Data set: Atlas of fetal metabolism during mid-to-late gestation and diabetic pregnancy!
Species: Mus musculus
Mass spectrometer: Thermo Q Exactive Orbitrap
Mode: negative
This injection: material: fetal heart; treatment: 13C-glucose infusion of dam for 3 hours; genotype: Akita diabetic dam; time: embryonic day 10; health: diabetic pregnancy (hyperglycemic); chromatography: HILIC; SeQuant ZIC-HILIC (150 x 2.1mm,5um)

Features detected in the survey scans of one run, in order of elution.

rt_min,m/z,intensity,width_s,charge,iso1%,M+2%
8.44,159.0031,4.9e4,23,-,-,-
8.44,313.9913,4.8e4,13,-,-,-
8.44,337.0539,4.3e4,17,-,-,-
8.44,229.0818,4.1e4,20,-,-,-
8.44,259.1176,3.7e4,20,-,-,-
8.44,190.9876,3.5e4,13,-,-,-
8.44,152.9789,3.5e4,23,-,-,-
8.44,239.0154,3.3e4,20,-,-,-
8.44,355.0505,3.2e4,26,-,-,-
8.44,213.0002,2.8e4,20,-,-,-
8.44,170.0556,2.6e4,23,-,-,-
8.44,134.9595,1.8e4,33,-,-,-
8.49,192.0166,1.9e5,16,-,-,-
8.49,142.0129,9.4e4,16,-,-,-
8.49,326.0372,7.7e4,20,-,-,-
8.49,313.0428,4.6e4,20,-,-,-
8.49,120.9793,4.4e4,16,-,-,-
8.49,328.0441,4.1e4,16,-,-,-
8.49,617.1084,3.7e4,16,-,-,-
8.49,327.0407,3.4e4,16,-,-,-
8.49,169.0129,3.0e4,39,-,-,-
8.49,189.0501,2.6e4,13,-,-,-
8.49,315.0493,2.6e4,13,-,-,-
8.49,316.0527,2.4e4,13,-,-,-
8.55,361.0164,3.6e5,13,1,19,-
8.55,611.0882,2.7e5,19,-,-,-
8.55,302.5323,2.6e5,19,2,38,-
8.55,379.0268,2.6e5,16,1,18,-
8.55,364.0263,1.9e5,16,-,-,-
8.55,232.0092,1.7e5,19,-,-,-
8.55,614.0984,1.6e5,19,1,53,-
8.55,243.0863,1.5e5,23,-,-,-
8.55,382.0367,1.5e5,13,-,-,-
8.55,258.0374,1.2e5,19,-,-,-
8.55,303.5356,1.0e5,19,-,-,-
8.55,613.1364,8.9e4,16,1,44,27
8.55,305.5424,8.0e4,19,-,-,-
8.55,304.0372,7.0e4,16,2,55,-
8.55,628.0538,6.8e4,19,1,40,-
8.55,250.9716,5.7e4,16,-,-,-
8.55,378.1073,5.1e4,19,-,-,-
8.55,117.0312,4.8e4,10,-,-,-
8.55,171.0397,4.8e4,19,-,-,-
8.55,190.0168,4.6e4,23,-,-,-
8.55,305.0408,3.9e4,16,-,-,-
8.55,616.1465,3.8e4,16,-,-,-
8.55,178.0334,3.5e4,16,-,-,-
8.55,421.1144,3.5e4,16,-,-,-
8.55,226.0344,3.4e4,26,-,-,-
8.55,141.0177,3.0e4,51,-,-,-
8.55,306.5456,3.0e4,16,-,-,-
8.55,147.0225,2.9e4,19,-,-,-
8.55,130.0607,2.4e4,13,-,-,-
8.55,634.0738,2.4e4,13,-,-,-
8.55,162.0181,2.4e4,42,-,-,-
8.55,178.0244,2.3e4,23,-,-,-
8.55,630.0603,2.3e4,13,-,-,-
8.55,125.0229,2.2e4,52,-,-,-
8.55,188.0088,1.9e4,13,-,-,-
8.55,250.1437,1.4e4,23,-,-,-
8.61,171.9992,3.4e5,20,-,-,-
8.61,260.9924,2.5e5,20,-,-,-
8.61,73.0280,1.7e5,26,-,-,-
8.61,99.0072,1.2e5,36,-,-,-
8.61,129.9915,9.0e4,16,-,-,-
8.61,232.0241,8.1e4,23,-,-,-
8.61,120.0277,8.0e4,16,-,-,-
8.61,316.0330,5.7e4,26,-,-,-
8.61,341.9973,5.3e4,13,-,-,-
8.61,273.0371,4.6e4,26,-,-,-
8.61,253.0493,3.4e4,20,-,-,-
8.61,513.1308,3.0e4,16,-,-,-
8.61,176.0425,2.7e4,19,-,-,-
8.61,246.9670,2.4e4,13,-,-,-
8.61,156.9415,2.1e4,23,-,-,-
8.61,631.0636,2.1e4,13,-,-,-
8.61,179.0336,1.9e4,16,-,-,-
8.61,85.0028,1.7e4,202,-,-,-
8.61,131.0245,1.6e4,16,-,-,-
8.61,233.0078,1.6e4,13,-,-,-
8.61,381.2017,1.5e4,26,-,-,-
8.66,243.0263,2.3e5,16,-,-,-
8.66,398.1287,2.0e5,16,1,15,-
8.66,426.0205,9.7e4,26,1,17,-
8.66,233.0767,8.0e4,20,-,-,-
8.66,351.0458,7.3e4,13,-,-,-
8.66,147.0094,4.1e4,16,-,-,-
8.66,222.0144,3.4e4,29,-,-,-
8.66,122.9659,3.0e4,33,-,-,-
8.66,206.0453,2.4e4,26,-,-,-
8.66,250.0352,2.1e4,36,-,-,-
8.66,249.0253,2.0e4,13,-,-,-
8.66,279.0863,2.0e4,13,-,-,-
8.66,448.1109,1.6e4,13,-,-,-
8.71,122.0231,3.9e5,42,1,7,-
8.71,177.0390,3.3e5,23,-,-,-
8.71,193.0339,3.3e5,16,-,-,-
8.71,161.9922,1.8e5,13,-,-,-
8.71,195.0284,1.0e5,20,-,-,-
8.71,139.9918,6.4e4,16,-,-,-
